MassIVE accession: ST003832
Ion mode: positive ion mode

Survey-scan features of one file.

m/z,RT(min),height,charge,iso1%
256.263,9.40,9.1e4,-,-
110.071,9.40,7.7e4,-,-
312.092,9.40,7.4e4,-,-
360.149,9.40,7.0e4,-,-
218.995,9.40,6.4e4,-,-
568.057,9.40,5.7e4,-,-
560.059,9.43,1.2e5,-,-
391.047,9.43,1.1e5,-,-
737.136,9.43,1.0e5,-,-
159.029,9.45,3.7e5,-,-
293.097,9.45,3.6e5,-,-
426.104,9.45,3.2e5,-,-
284.028,9.45,3.1e5,-,-
218.066,9.45,2.9e5,-,-
461.016,9.45,2.9e5,-,-
87.044,9.45,2.8e5,-,-
263.087,9.45,2.3e5,-,-
272.043,9.45,2.1e5,-,-
413.037,9.45,2.1e5,-,-
379.102,9.45,2.0e5,-,-
408.093,9.45,1.9e5,-,-
370.097,9.45,1.9e5,-,-
276.040,9.45,1.2e5,-,-
176.055,9.45,1.1e5,-,-
321.092,9.45,1.1e5,-,-
342.102,9.45,1.1e5,-,-
293.084,9.45,9.8e4,-,-
111.008,9.45,9.7e4,-,-
433.330,9.45,9.6e4,-,-
100.076,9.45,9.4e4,-,-
105.074,9.45,9.4e4,-,-
735.090,9.45,9.0e4,-,-
315.011,9.45,8.7e4,-,-
128.034,9.45,8.6e4,-,-
460.020,9.45,8.4e4,-,-
284.294,9.45,8.0e4,-,-
231.061,9.45,7.8e4,-,-
171.138,9.45,7.1e4,-,-
228.123,9.45,6.5e4,-,-
384.057,9.45,6.2e4,-,-
415.063,9.45,5.0e4,-,-
742.092,9.47,3.9e5,-,-
368.099,9.47,3.6e5,-,-
385.054,9.47,3.0e5,1,30
567.055,9.47,2.8e5,-,-
339.103,9.47,2.7e5,-,-
364.055,9.47,2.5e5,2,45
134.045,9.47,2.3e5,-,-
240.048,9.47,2.2e5,-,-
375.052,9.47,2.2e5,-,-
372.043,9.47,2.1e5,2,53
217.082,9.47,1.7e5,-,-
213.048,9.47,1.6e5,-,-
368.049,9.47,1.6e5,-,-
566.060,9.47,1.4e5,-,-
225.071,9.47,1.3e5,-,-
156.029,9.47,1.2e5,-,-
214.995,9.47,1.1e5,-,-
562.101,9.47,1.1e5,-,-
391.097,9.47,1.0e5,-,-
292.972,9.47,9.8e4,-,-
266.123,9.47,9.7e4,-,-
181.083,9.47,9.6e4,-,-
214.032,9.47,8.8e4,-,-
158.045,9.47,8.8e4,-,-
347.058,9.47,7.2e4,-,-
550.065,9.47,6.8e4,-,-
182.045,9.47,6.8e4,-,-
145.050,9.47,6.4e4,-,-
203.036,9.47,6.2e4,-,-
143.045,9.47,5.9e4,-,-
408.106,9.50,4.1e5,-,-
252.071,9.50,3.8e5,-,-
298.096,9.50,3.5e5,-,-
431.059,9.50,3.2e5,-,-
206.066,9.50,3.1e5,-,-
231.097,9.50,2.2e5,-,-
559.056,9.50,2.2e5,-,-
210.097,9.50,2.1e5,-,-
146.981,9.50,1.5e5,-,-
419.110,9.50,1.4e5,-,-
160.060,9.50,1.3e5,-,-
460.110,9.50,1.2e5,-,-
117.066,9.50,1.1e5,-,-
456.061,9.50,9.4e4,-,-
245.113,9.50,8.9e4,-,-
306.081,9.50,7.7e4,-,-
311.094,9.52,4.1e5,-,-
294.081,9.52,2.3e5,-,-
324.092,9.52,1.5e5,-,-
435.093,9.52,1.4e5,-,-
109.054,9.52,1.3e5,-,-
373.054,9.52,1.3e5,-,-
92.046,9.55,2.9e5,-,-
290.067,9.55,2.8e5,1,32
465.103,9.55,2.2e5,-,-
190.107,9.55,9.7e4,-,-
126.055,9.55,7.9e4,-,-
396.093,9.57,2.3e5,-,-
419.060,9.57,1.6e5,-,-
583.162,9.57,1.6e5,-,-
175.071,9.57,1.5e5,-,-
198.053,9.57,1.3e5,-,-
425.043,9.57,1.3e5,-,-
329.005,9.57,1.2e5,-,-
119.090,9.57,1.2e5,-,-
413.108,9.57,9.8e4,-,-
507.114,9.60,4.2e5,-,-
172.060,9.60,3.2e5,-,-
330.072,9.60,2.3e5,-,-
238.045,9.60,2.1e5,-,-
155.043,9.60,2.0e5,-,-
85.028,9.62,3.9e5,-,-
244.165,9.62,2.0e5,-,-
420.071,9.62,1.9e5,-,-
390.072,9.62,1.6e5,-,-
234.077,9.62,1.5e5,-,-
75.031,9.62,1.4e5,-,-
107.065,9.62,1.4e5,-,-
130.058,9.65,2.2e5,-,-
367.094,9.65,1.9e5,-,-
267.097,9.65,1.8e5,-,-
80.049,9.65,1.1e5,-,-
295.113,9.65,1.0e5,-,-
399.130,9.67,2.7e5,-,-
80.973,9.67,1.9e5,-,-
421.111,9.67,1.5e5,-,-
150.067,9.69,2.9e5,-,-
148.047,9.69,2.4e5,-,-
551.158,9.69,2.0e5,-,-
317.082,9.69,2.0e5,-,-
148.251,9.69,1.9e5,-,-
153.071,9.69,1.8e5,-,-
89.055,9.69,1.4e5,-,-
84.046,9.69,1.4e5,-,-
184.120,9.69,9.3e4,-,-
130.090,9.72,3.5e5,-,-
183.809,9.72,3.2e5,-,-
297.588,9.72,3.1e5,-,-
573.138,9.72,2.8e5,-,-
353.108,9.72,2.7e5,-,-
264.047,9.72,2.5e5,-,-
184.336,9.72,2.3e5,-,-
115.050,9.72,2.2e5,-,-
264.054,9.72,2.0e5,-,-
353.096,9.72,1.9e5,-,-
166.062,9.72,1.5e5,-,-
536.165,9.72,1.5e5,-,-
166.097,9.72,9.4e4,-,-
176.103,9.77,4.0e5,-,-
148.051,9.77,3.9e5,-,-
80.973,9.77,3.4e5,-,-
159.076,9.77,2.5e5,-,-
183.812,9.77,1.9e5,-,-
148.041,9.77,1.7e5,-,-
251.185,9.77,1.2e5,-,-
122.096,9.79,3.6e5,-,-
71.073,9.79,3.3e5,-,-
572.186,9.79,2.9e5,-,-
173.201,9.79,1.8e5,-,-
446.068,9.79,1.6e5,-,-
146.165,9.82,3.8e5,-,-
279.159,9.82,1.4e5,-,-
129.139,9.82,1.2e5,-,-
74.096,9.82,1.1e5,-,-
120.102,9.82,8.7e4,-,-
189.196,9.84,3.8e5,-,-
184.093,9.84,3.1e5,-,-
378.123,9.84,2.7e5,-,-
166.026,9.84,2.2e5,-,-
90.055,9.84,1.1e5,-,-
263.087,9.87,3.7e5,-,-
199.181,9.87,1.8e5,-,-
307.063,9.87,1.4e5,-,-
81.045,9.87,1.2e5,-,-
420.318,9.87,1.1e5,-,-
383.039,9.87,1.1e5,-,-
433.331,9.87,1.1e5,-,-
263.049,9.89,1.7e5,-,-
336.139,9.89,1.5e5,-,-
184.144,9.89,1.0e5,-,-
281.061,9.89,9.2e4,-,-
113.071,9.89,5.5e4,-,-
358.121,9.91,9.0e4,-,-
419.060,9.91,8.8e4,-,-
99.055,9.91,6.8e4,-,-
128.071,9.91,6.4e4,-,-
404.068,9.91,5.1e4,-,-
116.034,9.94,3.3e5,-,-
74.023,9.94,1.2e5,-,-
284.032,9.94,1.2e5,-,-
226.180,9.94,1.2e5,-,-
72.081,9.94,7.9e4,-,-
121.045,9.94,6.2e4,-,-
413.108,9.96,1.4e5,-,-
171.138,9.96,7.6e4,-,-
378.068,9.99,4.0e5,-,-
263.054,9.99,2.0e5,-,-
234.077,9.99,1.3e5,-,-
160.060,9.99,6.8e4,-,-
216.985,9.99,6.5e4,-,-
330.073,9.99,6.5e4,-,-
393.290,9.99,6.4e4,-,-
419.081,9.99,4.4e4,-,-
149.081,9.99,4.0e4,-,-
364.072,10.01,1.5e5,-,-
400.050,10.01,1.2e5,-,-
356.086,10.01,1.1e5,-,-
234.097,10.01,1.1e5,-,-
188.052,10.01,1.0e5,-,-
306.058,10.01,8.1e4,-,-
386.054,10.01,7.8e4,-,-
157.061,10.01,7.8e4,-,-
272.980,10.01,4.7e4,-,-
248.170,10.01,4.4e4,-,-
279.070,10.01,3.8e4,-,-
195.003,10.04,2.1e5,-,-
271.103,10.04,1.1e5,-,-
398.081,10.04,6.8e4,-,-
238.092,10.04,6.4e4,-,-
140.011,10.04,6.2e4,-,-
450.117,10.04,6.0e4,-,-
302.063,10.04,5.3e4,-,-
441.162,10.04,5.0e4,-,-
166.081,10.04,4.6e4,-,-
127.087,10.04,3.6e4,-,-
611.101,10.06,2.0e5,1,17
301.052,10.06,1.2e5,-,-
362.071,10.06,7.0e4,-,-
328.125,10.06,6.9e4,-,-
129.102,10.06,6.7e4,-,-
298.039,10.06,6.4e4,-,-
511.116,10.06,6.3e4,-,-
237.169,10.06,5.3e4,-,-
361.086,10.06,5.1e4,-,-
450.004,10.06,4.2e4,-,-
270.044,10.06,4.0e4,-,-
181.083,10.09,1.5e5,-,-
265.111,10.09,1.4e5,-,-
633.083,10.09,9.2e4,-,-
310.113,10.09,7.5e4,-,-
217.107,10.09,6.5e4,-,-
183.810,10.09,6.4e4,-,-
157.080,10.09,5.5e4,-,-
159.186,10.09,5.0e4,-,-
264.107,10.09,4.6e4,-,-
93.021,10.09,3.9e4,-,-
284.052,10.09,3.4e4,-,-
350.088,10.11,1.2e5,-,-
855.063,10.11,7.4e4,-,-
391.098,10.11,7.3e4,-,-
72.044,10.11,6.6e4,-,-
208.154,10.11,5.3e4,-,-
213.123,10.11,5.2e4,-,-
365.105,10.11,4.8e4,-,-
465.992,10.11,4.8e4,-,-
489.114,10.14,1.2e5,-,-
491.032,10.14,6.8e4,-,-
193.143,10.14,4.4e4,-,-
148.110,10.14,4.1e4,-,-
142.086,10.14,3.6e4,-,-
450.018,10.16,3.7e5,1,12
167.068,10.16,9.3e4,-,-
166.015,10.16,6.8e4,-,-
150.128,10.16,6.5e4,-,-
506.013,10.16,5.7e4,-,-
896.961,10.16,5.6e4,-,-
139.050,10.16,5.1e4,-,-
472.000,10.16,4.5e4,-,-
377.158,10.16,4.5e4,-,-
349.091,10.16,4.0e4,-,-
123.100,10.16,3.9e4,-,-
335.058,10.16,3.8e4,-,-
97.028,10.16,3.5e4,-,-
205.082,10.19,3.1e5,-,-
280.102,10.19,7.7e4,-,-
457.303,10.19,5.5e4,-,-
642.031,10.19,5.1e4,-,-
395.095,10.19,4.4e4,-,-
189.051,10.19,4.4e4,-,-
756.143,10.19,3.9e4,-,-
147.092,10.19,3.8e4,-,-
138.055,10.21,4.2e5,1,12
178.123,10.21,1.7e5,-,-
224.128,10.21,1.4e5,-,-
449.337,10.21,5.7e4,-,-
325.043,10.21,5.3e4,-,-
399.250,10.21,5.3e4,-,-
127.050,10.21,4.8e4,-,-
231.124,10.21,4.6e4,-,-
167.082,10.21,4.5e4,-,-
172.061,10.21,4.4e4,-,-
208.086,10.21,4.3e4,-,-
284.294,10.21,4.2e4,-,-
341.028,10.21,4.2e4,-,-
551.136,10.21,4.0e4,-,-
436.341,10.21,3.9e4,-,-
120.102,10.21,3.9e4,-,-
125.090,10.21,3.8e4,-,-
190.200,10.21,3.4e4,-,-
184.137,10.24,1.9e5,-,-
791.153,10.24,1.3e5,1,25
195.123,10.24,1.3e5,-,-
348.070,10.24,8.9e4,-,-
813.134,10.24,7.5e4,-,-
773.151,10.24,6.1e4,-,-
311.094,10.24,5.7e4,-,-
96.044,10.24,5.7e4,-,-
237.196,10.24,5.2e4,-,-
356.130,10.24,5.0e4,-,-
247.092,10.24,4.5e4,-,-
760.582,10.24,3.8e4,-,-
755.140,10.26,1.3e5,-,-
287.087,10.26,9.5e4,-,-
152.047,10.26,5.3e4,-,-
147.055,10.26,3.8e4,-,-
70.065,10.26,3.8e4,-,-
153.066,10.26,3.7e4,-,-
422.035,10.29,2.2e5,1,13
205.045,10.29,1.3e5,-,-
168.065,10.29,1.3e5,-,-
236.124,10.29,8.8e4,-,-
426.991,10.29,5.3e4,-,-
211.064,10.29,4.6e4,-,-
321.092,10.29,4.2e4,-,-
480.073,10.29,3.9e4,-,-
237.108,10.29,3.8e4,-,-
170.058,10.29,3.5e4,-,-
340.027,10.31,4.2e5,-,-
144.066,10.31,2.5e5,-,-
652.052,10.31,2.3e5,-,-
615.153,10.31,2.2e5,1,17
405.009,10.31,2.1e5,-,-
323.108,10.31,2.1e5,1,14
338.119,10.31,1.7e5,-,-
324.059,10.31,1.3e5,-,-
231.061,10.31,1.0e5,-,-
461.358,10.31,8.8e4,-,-
278.087,10.31,7.9e4,-,-
260.053,10.31,7.3e4,-,-
126.055,10.31,6.9e4,-,-
203.066,10.31,6.0e4,-,-
320.061,10.31,5.2e4,-,-
185.092,10.31,5.2e4,-,-
292.102,10.31,4.3e4,-,-
422.109,10.31,4.0e4,-,-
150.027,10.31,3.9e4,-,-
572.067,10.31,3.7e4,-,-
757.087,10.34,2.2e5,1,29
174.040,10.34,1.4e5,-,-
322.017,10.34,8.9e4,-,-
249.119,10.34,7.4e4,-,-
412.089,10.34,7.4e4,-,-
646.043,10.34,7.1e4,-,-
138.091,10.34,6.5e4,-,-
296.097,10.34,4.9e4,-,-
105.110,10.34,4.7e4,-,-
302.086,10.34,4.4e4,-,-
394.078,10.34,4.4e4,-,-
190.034,10.34,3.7e4,-,-
215.066,10.34,3.4e4,-,-
192.050,10.36,3.7e5,1,7
136.112,10.36,9.1e4,-,-
274.274,10.36,6.5e4,-,-
236.076,10.36,4.3e4,-,-
170.118,10.36,3.9e4,-,-
156.029,10.36,3.8e4,-,-
274.092,10.36,3.7e4,-,-
856.124,10.39,9.0e4,-,-
324.092,10.39,8.5e4,-,-
235.056,10.39,7.6e4,-,-
292.113,10.39,7.0e4,-,-
428.083,10.39,6.3e4,-,-
390.102,10.39,4.2e4,-,-
332.045,10.39,4.1e4,-,-
253.067,10.39,3.6e4,-,-
184.008,10.41,1.1e5,-,-
360.113,10.41,1.1e5,-,-
250.044,10.41,8.0e4,-,-
233.065,10.41,6.6e4,-,-
319.077,10.41,5.6e4,-,-
417.044,10.41,5.5e4,-,-
262.151,10.41,4.7e4,-,-
788.613,10.41,4.2e4,-,-
459.114,10.41,3.6e4,-,-
148.108,10.41,3.4e4,-,-
275.086,10.44,2.9e5,1,11
233.027,10.44,2.6e5,-,-
248.042,10.44,2.5e5,-,-
277.139,10.44,1.4e5,-,-
213.048,10.44,9.5e4,-,-
260.076,10.44,7.4e4,-,-
243.027,10.44,5.7e4,-,-
347.167,10.44,4.7e4,-,-
253.103,10.44,4.3e4,-,-
77.027,10.44,3.9e4,-,-
441.270,10.44,3.7e4,-,-
125.076,10.44,3.4e4,-,-
472.129,10.44,3.4e4,-,-
263.013,10.44,3.4e4,-,-
